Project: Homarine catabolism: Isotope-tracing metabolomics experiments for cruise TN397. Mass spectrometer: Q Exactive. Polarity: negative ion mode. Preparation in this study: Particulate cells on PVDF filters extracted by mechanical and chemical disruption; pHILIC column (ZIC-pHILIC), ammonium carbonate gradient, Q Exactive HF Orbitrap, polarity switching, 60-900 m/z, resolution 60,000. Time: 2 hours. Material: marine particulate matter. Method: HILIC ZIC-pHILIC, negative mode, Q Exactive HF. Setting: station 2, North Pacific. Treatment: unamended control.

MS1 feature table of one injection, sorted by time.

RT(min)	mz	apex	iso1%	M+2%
19.56	61.0015	2.6e5	-	-
19.56	137.0347	4.1e4	-	-
19.59	61.0268	7.3e4	-	-
19.60	107.0352	3.4e5	-	-
19.60	132.0558	2.3e5	-	-
19.60	122.0349	1.2e5	-	-
19.60	105.0447	1.1e5	-	-
19.60	148.0508	1.0e5	-	-
19.60	136.0507	9.9e4	-	-
19.60	121.0508	9.4e4	-	-
19.60	130.0400	8.9e4	-	-
19.60	163.0618	8.6e4	-	-
19.60	118.0400	7.0e4	-	-
19.60	133.0510	5.7e4	-	-
19.60	107.0240	5.2e4	-	-
19.60	121.0397	4.9e4	-	-
19.60	150.0665	4.8e4	-	-
19.60	109.9409	3.7e4	-	-
19.63	199.1700	4.5e4	-	-
19.63	125.0346	4.4e4	-	-
19.65	61.0270	7.3e4	-	-
19.68	134.9809	1.5e5	-	-
19.73	89.0232	1.4e5	-	-
19.73	98.9548	4.8e4	-	-
19.74	214.0810	8.1e4	-	-
19.76	114.0186	6.8e4	-	-
19.77	136.9391	6.3e4	-	-
19.79	131.0816	7.3e4	-	-
19.82	173.1037	2.8e5	-	-
19.84	96.0080	3.9e4	-	-
19.85	211.9119	4.8e4	-	-
19.88	61.0174	3.4e5	-	-
19.91	61.0359	9.9e4	-	-
19.93	107.0352	2.2e5	-	-
19.93	163.0618	5.6e4	-	-
19.93	90.0087	5.2e4	-	-
19.93	130.0401	4.0e4	-	-
19.95	118.0400	4.2e4	-	-
19.96	61.0086	4.1e4	-	-
20.01	107.0240	4.1e4	-	-
20.04	199.1700	4.0e4	-	-
20.06	61.0041	6.5e4	-	-
20.06	164.9387	4.7e4	-	-
20.09	61.0011	3.0e5	-	-
20.09	61.0089	5.1e4	-	-
20.18	100.9845	1.1e5	-	-
20.18	61.0269	6.9e4	-	-
20.20	135.9441	3.0e5	-	-
20.23	214.0802	7.5e4	-	-
20.23	272.9243	4.5e4	-	-
20.23	157.0111	4.4e4	-	-
20.23	107.0240	4.0e4	-	-
20.27	121.0509	4.7e4	-	-
20.29	211.9118	4.7e4	-	-
20.35	61.0270	6.8e4	-	-
20.38	135.9441	3.2e5	-	-
20.38	214.0805	8.8e4	-	-
20.38	122.0349	5.9e4	-	-
20.38	90.0086	5.1e4	-	-
20.38	133.0509	4.6e4	-	-
20.40	263.9119	4.6e4	-	-
20.40	264.9431	3.8e4	-	-
20.43	94.0287	3.9e4	-	-
20.46	188.9539	3.8e4	-	-
20.52	145.0510	6.2e4	-	-
20.52	107.0240	4.3e4	-	-
20.52	137.0347	4.2e4	-	-
20.52	211.9124	3.9e4	-	-
20.55	61.0080	5.4e4	-	-
20.55	144.9745	3.8e4	-	-
20.59	213.0738	9.2e4	-	-
20.59	61.0268	6.3e4	-	-
20.68	61.0012	2.8e5	-	-
20.73	174.9405	4.0e4	-	-
20.74	61.0365	6.5e4	-	-
20.76	211.9119	4.8e4	-	-
20.76	143.0705	4.0e4	-	-
20.79	61.1153	2.2e5	-	-
20.80	96.0556	4.9e4	-	-
20.84	89.0232	1.3e5	-	-
20.85	61.0268	6.6e4	-	-
20.87	61.0360	7.9e4	-	-
20.91	150.0665	3.9e4	-	-
20.94	61.0040	5.7e4	-	-
20.94	61.0364	4.8e4	-	-
20.98	76.9902	4.1e5	-	-
20.99	137.9396	1.4e5	-	-
20.99	61.0273	5.9e4	-	-
21.02	188.9538	3.8e4	-	-
21.05	72.0079	3.7e4	-	-
21.08	61.0430	4.6e4	-	-
21.10	109.9409	4.9e4	-	-
21.15	61.0086	7.5e4	-	-
21.24	117.0911	3.8e4	-	-
21.27	214.0807	1.0e5	-	-
21.27	211.9121	6.3e4	-	-
21.27	96.0556	4.1e4	-	-
21.30	61.0022	1.2e5	-	-
21.32	61.0087	1.0e5	-	-
21.32	108.0192	5.0e4	-	-
21.32	68.0243	4.0e4	-	-
21.32	94.0287	3.8e4	-	-
21.33	207.9529	5.6e4	-	-
21.35	72.0080	5.4e4	-	-
21.35	133.0510	5.1e4	-	-
21.35	263.9120	4.8e4	-	-
21.35	107.0240	4.1e4	-	-
21.35	112.0142	3.7e4	-	-
21.37	132.0558	1.3e5	-	-
21.37	171.0668	3.9e4	-	-
21.38	122.0350	8.8e4	-	-
21.38	131.0354	5.1e4	-	-
21.38	157.0510	3.8e4	-	-
21.41	174.9404	4.3e4	-	-
21.44	228.0697	4.4e4	-	-
21.46	156.9423	6.4e4	-	-
21.47	61.0174	3.3e5	-	-
21.47	61.0270	7.7e4	-	-
21.49	65.0133	2.4e5	-	-
21.49	145.0511	9.6e4	-	-
21.49	72.9919	4.1e4	-	-
21.51	61.9982	7.9e4	-	-
21.51	61.0430	4.3e4	-	-
21.54	61.0026	1.2e5	-	-
21.57	61.0271	8.0e4	-	-
21.61	130.0400	5.8e4	-	-
21.61	61.0368	5.0e4	-	-
21.74	61.0087	1.2e5	-	-
21.77	61.0010	3.9e5	-	-
21.77	214.0812	1.1e5	-	-
21.79	92.0322	7.7e4	-	-
21.79	109.0033	4.1e4	-	-
21.80	89.0133	1.6e5	-	-
21.80	108.0556	1.4e5	-	-
21.83	227.0576	5.8e4	-	-
21.83	153.0297	4.5e4	-	-
21.83	271.9010	3.9e4	-	-
21.83	218.0680	3.9e4	-	-
21.85	89.9797	6.3e4	-	-
21.85	122.0714	5.8e4	-	-
21.85	97.0032	5.2e4	-	-
21.85	96.0317	4.0e4	-	-
21.86	80.0242	6.6e4	-	-
21.88	114.0186	1.9e5	-	-
21.88	94.0400	8.5e4	-	-
21.88	102.0185	4.9e4	-	-
21.88	103.0390	4.8e4	-	-
21.89	141.0660	6.5e4	-	-
21.89	164.0652	4.9e4	-	-
21.89	153.0661	3.7e4	-	-
21.91	61.0087	1.5e5	-	-
21.91	61.0270	9.1e4	-	-
21.91	162.0301	6.5e4	-	-
21.91	125.0711	4.9e4	-	-
21.91	99.0552	4.8e4	-	-
21.93	61.0359	1.1e5	-	-
21.93	164.0571	3.9e4	-	-
21.93	131.0434	3.8e4	-	-
21.94	158.0352	8.3e4	-	-
21.94	117.0448	7.3e4	-	-
21.94	241.0843	4.5e4	-	-
21.96	112.9982	1.2e5	-	-
21.96	117.0196	1.1e5	-	-
21.96	190.0618	5.4e4	-	-
21.96	132.0387	5.2e4	-	-
21.97	96.0556	1.6e5	-	-
21.97	68.0242	8.8e4	-	-
21.97	185.0463	6.2e4	-	-
21.97	144.9744	5.1e4	-	-
21.99	140.0456	2.0e5	-	-
21.99	61.0368	7.6e4	-	-
21.99	229.0842	5.2e4	-	-
21.99	228.0697	5.2e4	-	-
21.99	112.9845	5.0e4	-	-
21.99	153.0298	4.4e4	-	-
21.99	108.0274	4.0e4	-	-
22.00	169.0513	5.9e4	-	-
22.00	122.0238	5.9e4	-	-
22.00	226.0734	5.3e4	-	-
22.02	119.0353	7.7e4	-	-
22.02	244.0837	4.4e4	-	-
22.02	143.0705	4.1e4	-	-
22.04	158.0465	1.0e5	-	-
22.04	214.0812	7.1e4	-	-
22.04	84.0444	5.9e4	-	-
22.04	82.9598	4.7e4	-	-
22.05	159.0668	4.4e5	-	-
22.05	175.0619	3.9e5	-	-
22.05	89.0134	2.4e5	-	-
22.05	178.0616	1.3e5	-	-
22.05	185.0826	7.8e4	-	-
22.05	162.0778	7.7e4	-	-
22.05	99.0553	5.7e4	-	-
22.05	182.0565	5.0e4	-	-
22.05	156.0407	5.0e4	-	-
22.05	192.0774	4.8e4	-	-
22.05	211.0735	4.7e4	-	-
22.05	119.0479	4.4e4	-	-
22.07	138.0664	2.8e5	-	-
22.07	129.0548	8.9e4	-	-
